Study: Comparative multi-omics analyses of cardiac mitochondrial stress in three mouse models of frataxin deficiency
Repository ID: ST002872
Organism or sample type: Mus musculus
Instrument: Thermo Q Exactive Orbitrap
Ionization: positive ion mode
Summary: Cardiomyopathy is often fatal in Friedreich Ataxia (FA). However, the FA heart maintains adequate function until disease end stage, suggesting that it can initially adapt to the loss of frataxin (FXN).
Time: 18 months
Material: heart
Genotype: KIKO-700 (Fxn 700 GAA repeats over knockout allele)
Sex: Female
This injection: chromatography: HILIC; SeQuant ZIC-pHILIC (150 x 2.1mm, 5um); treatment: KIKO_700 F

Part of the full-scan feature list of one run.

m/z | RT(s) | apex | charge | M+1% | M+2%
364.065 | 800 | 3.8e6 | 1 | 10 | 2
132.077 | 803 | 3.1e6 | - | - | -
584.090 | 803 | 5.1e5 | - | - | -
261.037 | 806 | 5.7e5 | 1 | 7 | -
283.019 | 806 | 5.1e5 | 1 | 7 | -
278.064 | 806 | 5.0e5 | 1 | 7 | -
114.091 | 807 | 8.3e5 | - | - | -
123.055 | 809 | 3.2e6 | - | - | -
122.081 | 813 | 3.1e6 | - | - | -
132.077 | 813 | 3.0e6 | - | - | -
179.129 | 818 | 1.5e6 | 2 | 17 | -
83.060 | 819 | 2.1e6 | - | - | -
357.250 | 822 | 4.2e6 | 1 | 18 | 2
255.098 | 822 | 5.3e5 | - | - | -
83.060 | 823 | 2.5e6 | - | - | -
112.087 | 827 | 4.2e5 | - | - | -
189.160 | 829 | 1.0e7 | 1 | 10 | 1
613.160 | 830 | 6.8e6 | 1 | 25 | 10
635.142 | 830 | 9.6e5 | 1 | 23 | 9
181.029 | 831 | 8.3e5 | - | - | -
136.062 | 832 | 1.9e6 | - | - | -
118.086 | 839 | 1.9e6 | - | - | -
136.062 | 840 | 2.0e6 | - | - | -
118.086 | 851 | 2.4e6 | - | - | -
136.062 | 852 | 2.0e6 | - | - | -
667.084 | 852 | 1.3e6 | 1 | 20 | 7
123.055 | 854 | 3.0e6 | - | - | -
114.091 | 854 | 8.8e5 | - | - | -
191.139 | 855 | 8.2e5 | 1 | 8 | -
122.081 | 860 | 4.9e6 | - | - | -
132.077 | 862 | 4.5e7 | 1 | 4 | -
162.112 | 862 | 3.3e7 | - | - | -
126.022 | 862 | 3.2e7 | - | - | -
114.066 | 862 | 2.1e7 | 1 | 5 | -
204.123 | 862 | 1.5e7 | - | - | -
147.076 | 862 | 9.8e6 | 1 | 5 | -
229.155 | 862 | 8.5e6 | - | - | -
160.133 | 862 | 5.8e6 | - | - | -
148.060 | 862 | 4.8e6 | - | - | -
268.104 | 862 | 3.2e6 | 1 | 8 | -
